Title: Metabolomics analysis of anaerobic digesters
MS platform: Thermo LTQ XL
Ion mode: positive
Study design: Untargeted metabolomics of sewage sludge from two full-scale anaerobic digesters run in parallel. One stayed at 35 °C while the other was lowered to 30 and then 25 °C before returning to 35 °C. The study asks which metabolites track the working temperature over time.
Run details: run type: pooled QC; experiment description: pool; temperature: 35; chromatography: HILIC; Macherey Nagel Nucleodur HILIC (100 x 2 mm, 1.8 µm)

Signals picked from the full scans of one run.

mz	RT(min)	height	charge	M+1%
286.118	18.25	2.9e4	-	-
140.001	18.27	3.2e5	-	-
181.028	18.27	3.1e5	-	-
164.115	18.27	2.3e4	-	-
326.067	18.27	1.0e4	-	-
177.006	18.28	7.7e3	-	-
183.975	18.29	1.1e4	-	-
114.892	18.29	8.3e3	-	-
139.990	18.31	1.0e4	-	-
168.122	18.31	8.8e3	-	-
146.094	18.32	1.7e4	-	-
256.951	18.32	8.8e3	-	-
74.096	18.34	1.5e5	-	-
112.895	18.38	2.4e4	-	-
104.992	18.38	1.7e4	-	-
194.500	18.40	8.2e3	-	-
180.950	18.40	7.9e3	-	-
158.985	18.41	1.4e4	-	-
165.109	18.43	1.6e5	1	10
287.116	18.43	8.5e4	-	-
220.021	18.43	1.2e4	-	-
69.044	18.43	1.1e4	-	-
567.328	18.43	9.1e3	-	-
98.975	18.43	9.1e3	-	-
378.321	18.43	8.2e3	-	-
181.028	18.46	3.2e5	-	-
81.987	18.46	3.2e4	-	-
87.091	18.47	1.4e4	-	-
302.305	18.47	8.4e3	-	-
138.938	18.49	1.2e4	-	-
164.106	18.50	4.0e4	-	-
198.950	18.50	1.0e4	-	-
286.105	18.50	8.5e3	-	-
256.948	18.50	7.5e3	-	-
98.975	18.52	1.4e4	-	-
287.116	18.55	8.1e4	1	13
83.060	18.55	1.3e4	-	-
158.985	18.55	9.2e3	-	-
114.091	18.56	1.7e4	-	-
316.001	18.56	1.5e4	-	-
391.224	18.56	7.8e3	-	-
118.086	18.59	3.4e4	-	-
200.018	18.59	1.2e4	-	-
225.002	18.59	9.4e3	-	-
136.940	18.61	8.3e4	-	-
237.978	18.62	1.1e4	-	-
180.950	18.62	8.8e3	-	-
287.116	18.64	1.0e5	-	-
158.986	18.64	9.7e3	-	-
65.019	18.64	8.0e3	-	-
420.279	18.65	9.0e3	-	-
243.287	18.67	1.2e4	-	-
220.021	18.67	9.3e3	-	-
104.992	18.68	1.7e4	-	-
140.001	18.70	3.5e5	-	-
326.067	18.70	1.2e4	-	-
358.367	18.71	9.4e3	-	-
182.947	18.71	7.9e3	-	-
261.130	18.71	7.6e3	-	-
326.069	18.73	1.1e4	-	-
139.990	18.73	9.4e3	-	-
104.992	18.76	2.0e4	-	-
83.060	18.76	8.6e3	-	-
153.090	18.77	1.1e4	-	-
225.002	18.77	8.4e3	-	-
81.987	18.79	3.4e4	-	-
164.104	18.79	2.8e4	-	-
464.305	18.79	8.2e3	-	-
286.119	18.80	2.8e4	-	-
200.026	18.80	2.3e4	-	-
140.001	18.85	2.9e5	-	-
98.975	18.85	1.5e4	-	-
182.947	18.85	1.0e4	-	-
200.019	18.86	1.7e4	-	-
109.076	18.86	1.2e4	-	-
193.142	18.86	9.9e3	-	-
165.050	18.86	8.6e3	-	-
287.116	18.88	1.0e5	-	-
101.071	18.88	5.5e4	-	-
458.347	18.88	2.3e4	-	-
286.108	18.88	1.9e4	-	-
455.348	18.88	1.7e4	-	-
267.172	18.88	1.1e4	-	-
166.116	18.88	1.1e4	-	-
202.027	18.88	8.2e3	-	-
104.106	18.91	9.3e3	-	-
372.347	18.91	9.1e3	-	-
81.044	18.92	9.4e3	-	-
112.895	18.94	1.9e4	-	-
200.019	18.94	1.4e4	-	-
158.986	18.94	9.1e3	-	-
202.019	18.94	8.3e3	-	-
199.180	18.95	8.1e3	-	-
546.399	18.95	8.0e3	-	-
382.028	18.95	8.0e3	-	-
181.028	18.97	3.3e5	-	-
391.224	18.97	7.9e3	-	-
165.109	18.98	2.2e5	-	-
358.367	18.98	1.2e4	-	-
321.957	18.98	9.2e3	-	-
217.104	18.98	9.1e3	-	-
195.122	18.98	8.9e3	-	-
104.992	19.00	1.5e4	-	-
114.091	19.00	1.2e4	-	-
268.099	19.00	9.0e3	-	-
288.117	19.01	1.2e4	-	-
458.349	19.01	1.2e4	-	-
286.123	19.01	1.1e4	-	-
200.028	19.01	1.0e4	-	-
220.020	19.01	7.7e3	-	-
164.107	19.03	5.2e4	-	-
81.987	19.03	3.8e4	-	-
286.106	19.03	1.3e4	-	-
167.110	19.03	9.1e3	-	-
225.002	19.03	7.5e3	-	-
146.093	19.04	2.2e4	-	-
207.159	19.04	7.9e3	-	-
109.076	19.06	8.9e3	-	-
164.096	19.06	8.4e3	-	-
256.939	19.07	1.1e4	-	-
140.001	19.09	3.0e5	-	-
120.966	19.09	4.3e4	-	-
166.112	19.09	1.5e4	-	-
309.098	19.09	9.3e3	-	-
59.061	19.10	2.8e4	-	-
164.120	19.10	1.3e4	-	-
237.978	19.12	1.0e4	-	-
411.321	19.12	8.7e3	-	-
118.086	19.13	3.4e4	-	-
268.096	19.13	1.9e4	-	-
181.978	19.13	1.2e4	-	-
61.047	19.13	1.1e4	-	-
370.332	19.15	1.0e4	-	-
398.002	19.15	8.1e3	-	-
146.093	19.16	1.8e4	-	-
286.122	19.16	9.0e3	-	-
81.044	19.16	8.8e3	-	-
180.994	19.16	7.6e3	-	-
256.952	19.18	8.8e3	-	-
325.073	19.19	1.5e4	-	-
96.921	19.21	1.3e4	-	-
183.047	19.21	1.2e4	-	-
181.028	19.22	3.2e5	-	-
185.021	19.22	8.9e3	-	-
200.019	19.24	1.2e4	-	-
139.991	19.24	7.6e3	-	-
286.118	19.25	3.3e4	-	-
217.049	19.25	1.1e4	-	-
326.067	19.27	1.3e4	-	-
158.985	19.28	9.4e3	-	-
164.116	19.30	2.3e4	-	-
138.938	19.30	9.4e3	-	-
114.091	19.31	1.8e4	-	-
164.106	19.33	4.6e4	-	-
105.042	19.33	2.0e4	-	-
98.975	19.33	1.5e4	-	-
194.497	19.34	7.5e3	-	-
181.978	19.36	9.8e3	-	-
87.091	19.36	9.6e3	-	-
338.967	19.37	1.7e4	-	-
567.327	19.37	1.1e4	-	-
117.113	19.37	1.0e4	-	-
184.045	19.37	8.9e3	-	-
165.109	19.39	2.2e5	1	7
105.042	19.39	1.3e4	-	-
268.103	19.39	1.3e4	-	-
306.263	19.39	1.0e4	-	-
255.989	19.39	7.5e3	-	-
146.094	19.40	2.3e4	-	-
325.072	19.40	1.6e4	-	-
164.079	19.40	1.6e4	-	-
164.120	19.40	1.1e4	-	-
330.336	19.40	1.0e4	-	-
181.028	19.42	3.1e5	-	-
164.114	19.42	5.2e4	-	-
104.992	19.42	1.7e4	-	-
77.071	19.42	1.5e4	-	-
286.107	19.42	1.4e4	-	-
60.057	19.42	1.0e4	-	-
146.099	19.42	1.0e4	-	-
213.934	19.42	9.3e3	-	-
406.202	19.42	9.2e3	-	-
65.019	19.42	7.7e3	-	-
200.026	19.43	1.8e4	-	-
164.102	19.43	1.8e4	-	-
164.140	19.43	1.6e4	-	-
81.044	19.43	7.9e3	-	-
411.321	19.46	7.9e3	-	-
391.284	19.48	1.3e4	-	-
112.895	19.49	2.0e4	-	-
164.079	19.49	1.3e4	-	-
256.939	19.50	8.8e3	-	-
435.250	19.52	1.6e4	-	-
124.095	19.52	1.4e4	-	-
288.117	19.52	1.1e4	-	-
414.953	19.52	1.0e4	-	-
217.049	19.52	8.4e3	-	-
218.996	19.53	1.2e4	-	-
358.367	19.53	1.1e4	-	-
114.893	19.53	1.0e4	-	-
